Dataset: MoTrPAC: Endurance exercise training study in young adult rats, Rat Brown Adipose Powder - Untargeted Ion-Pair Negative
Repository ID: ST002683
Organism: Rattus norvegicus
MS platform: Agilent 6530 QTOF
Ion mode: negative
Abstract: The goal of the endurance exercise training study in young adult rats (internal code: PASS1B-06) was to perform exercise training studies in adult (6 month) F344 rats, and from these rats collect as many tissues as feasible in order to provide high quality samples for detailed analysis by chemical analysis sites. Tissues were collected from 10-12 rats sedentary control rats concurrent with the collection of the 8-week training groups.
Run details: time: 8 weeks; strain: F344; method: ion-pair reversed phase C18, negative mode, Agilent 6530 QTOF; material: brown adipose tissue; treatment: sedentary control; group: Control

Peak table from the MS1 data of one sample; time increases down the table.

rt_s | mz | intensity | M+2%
807 | 1109.124 | 2.2e3 | -
808 | 651.031 | 6.4e3 | 66
808 | 711.036 | 5.7e3 | -
808 | 693.035 | 5.6e3 | -
808 | 697.039 | 5.5e3 | -
808 | 555.354 | 5.0e3 | -
808 | 705.039 | 5.0e3 | -
808 | 735.043 | 5.0e3 | -
808 | 643.032 | 5.0e3 | -
808 | 771.048 | 4.9e3 | -
808 | 779.049 | 4.5e3 | -
808 | 939.173 | 4.3e3 | -
808 | 763.041 | 4.1e3 | -
808 | 528.068 | 3.5e3 | -
808 | 646.034 | 3.4e3 | -
808 | 582.026 | 3.3e3 | -
808 | 662.039 | 3.1e3 | -
808 | 827.050 | 3.0e3 | -
808 | 634.033 | 3.0e3 | -
808 | 712.052 | 2.9e3 | -
808 | 606.029 | 2.7e3 | -
808 | 855.060 | 2.5e3 | -
808 | 668.040 | 2.3e3 | -
808 | 430.997 | 2.2e3 | -
809 | 679.038 | 6.0e3 | -
809 | 677.033 | 5.9e3 | -
809 | 637.020 | 5.4e3 | -
809 | 655.031 | 5.2e3 | -
809 | 629.028 | 5.2e3 | -
809 | 663.029 | 4.9e3 | -
809 | 755.045 | 4.6e3 | -
809 | 783.054 | 4.6e3 | -
809 | 521.013 | 3.7e3 | -
809 | 658.042 | 3.3e3 | -
809 | 650.030 | 2.9e3 | -
809 | 684.045 | 2.8e3 | -
809 | 588.024 | 2.6e3 | -
809 | 871.057 | 2.6e3 | -
809 | 718.044 | 2.6e3 | -
809 | 838.057 | 2.5e3 | -
809 | 592.033 | 2.5e3 | -
809 | 892.211 | 2.4e3 | -
809 | 437.000 | 2.3e3 | -
809 | 782.061 | 2.2e3 | -
810 | 721.040 | 5.1e3 | -
810 | 753.046 | 4.8e3 | -
810 | 671.035 | 4.6e3 | -
810 | 761.044 | 4.6e3 | -
810 | 573.017 | 4.4e3 | -
810 | 685.040 | 4.2e3 | -
810 | 793.050 | 4.2e3 | -
810 | 807.048 | 3.9e3 | -
810 | 579.031 | 3.7e3 | -
810 | 811.059 | 3.7e3 | -
810 | 853.047 | 2.8e3 | -
810 | 598.030 | 2.7e3 | -
810 | 859.057 | 2.6e3 | -
810 | 861.061 | 2.6e3 | -
811 | 316.921 | 9.3e3 | -
811 | 743.043 | 5.3e3 | -
811 | 689.035 | 5.0e3 | -
811 | 613.023 | 5.0e3 | -
811 | 811.051 | 3.5e3 | -
811 | 696.039 | 3.5e3 | -
811 | 529.016 | 3.2e3 | -
811 | 825.053 | 3.2e3 | -
811 | 682.036 | 3.0e3 | -
811 | 636.032 | 2.8e3 | -
811 | 792.053 | 2.8e3 | -
811 | 702.037 | 2.7e3 | -
811 | 772.054 | 2.6e3 | -
811 | 877.065 | 2.1e3 | -
812 | 605.016 | 5.4e3 | -
812 | 719.036 | 5.1e3 | -
812 | 765.045 | 5.0e3 | -
812 | 579.021 | 3.8e3 | -
812 | 630.033 | 3.5e3 | -
812 | 694.040 | 3.3e3 | -
812 | 519.013 | 3.1e3 | -
812 | 640.032 | 3.0e3 | -
812 | 698.042 | 2.9e3 | -
812 | 748.051 | 2.9e3 | -
812 | 718.052 | 2.6e3 | -
812 | 873.054 | 2.2e3 | -
813 | 727.035 | 6.7e3 | -
813 | 745.035 | 5.4e3 | -
813 | 729.039 | 5.4e3 | 82
813 | 751.043 | 4.7e3 | -
813 | 627.031 | 4.6e3 | -
813 | 775.043 | 4.6e3 | 94
813 | 767.044 | 4.6e3 | -
813 | 773.044 | 4.6e3 | -
813 | 781.048 | 4.4e3 | -
813 | 797.052 | 3.8e3 | -
813 | 734.048 | 2.9e3 | -
813 | 833.053 | 2.9e3 | -
813 | 487.006 | 2.6e3 | -
813 | 517.010 | 2.5e3 | -
813 | 818.054 | 2.3e3 | -
813 | 870.066 | 2.2e3 | -
